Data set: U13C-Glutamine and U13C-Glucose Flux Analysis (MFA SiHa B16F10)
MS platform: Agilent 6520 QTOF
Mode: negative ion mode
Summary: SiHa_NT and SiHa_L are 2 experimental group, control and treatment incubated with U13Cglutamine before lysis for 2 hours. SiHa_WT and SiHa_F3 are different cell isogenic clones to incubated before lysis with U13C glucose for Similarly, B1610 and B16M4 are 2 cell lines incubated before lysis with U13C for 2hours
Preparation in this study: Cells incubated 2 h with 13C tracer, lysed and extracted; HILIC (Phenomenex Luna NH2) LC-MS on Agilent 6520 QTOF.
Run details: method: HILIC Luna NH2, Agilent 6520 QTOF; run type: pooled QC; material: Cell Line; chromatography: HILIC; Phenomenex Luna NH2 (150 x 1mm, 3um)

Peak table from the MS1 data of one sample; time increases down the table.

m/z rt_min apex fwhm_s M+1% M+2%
264.008 19.32 2.1e3 16 - -
432.045 19.32 1.3e3 13 - -
198.959 19.32 1.2e3 12 - -
211.918 19.34 1.7e3 15 - -
408.818 19.34 1.1e3 10 - -
272.093 19.37 1.5e3 51 - -
272.935 19.37 1.1e3 13 - -
230.864 19.39 2.1e3 13 - -
490.797 19.39 1.3e3 63 - -
272.886 19.42 3.4e3 22 - -
177.039 19.42 2.2e3 20 - -
141.019 19.42 1.8e3 89 - -
514.948 19.42 1.5e3 49 - -
517.858 19.42 1.4e3 9 - -
413.825 19.42 1.2e3 8 - -
449.291 19.44 1.4e3 87 36 -
442.871 19.44 1.2e3 36 - -
577.241 19.45 1.7e3 15 87 -
332.870 19.45 1.5e3 7 - -
252.870 19.45 1.2e3 18 - -
204.917 19.45 1.2e3 12 - -
311.906 19.47 2.0e3 7 - -
208.073 19.47 1.6e3 21 - -
260.925 19.47 1.3e3 7 - -
146.041 19.50 1.4e3 5 - -
156.988 19.52 1.8e3 20 - -
188.906 19.54 3.8e3 74 - -
94.983 19.54 2.5e3 205 - -
275.111 19.54 1.4e3 6 - -
196.063 19.55 3.3e3 22 - -
312.900 19.55 2.2e3 22 - -
350.852 19.55 1.2e3 36 - -
248.872 19.57 3.8e3 142 14 -
248.974 19.57 1.8e3 47 - -
374.858 19.57 1.8e3 25 - -
193.053 19.57 1.7e3 20 - -
128.038 19.57 1.6e3 25 - -
358.880 19.57 1.1e3 14 - -
172.064 19.59 3.7e3 24 - -
308.839 19.59 2.9e3 71 - -
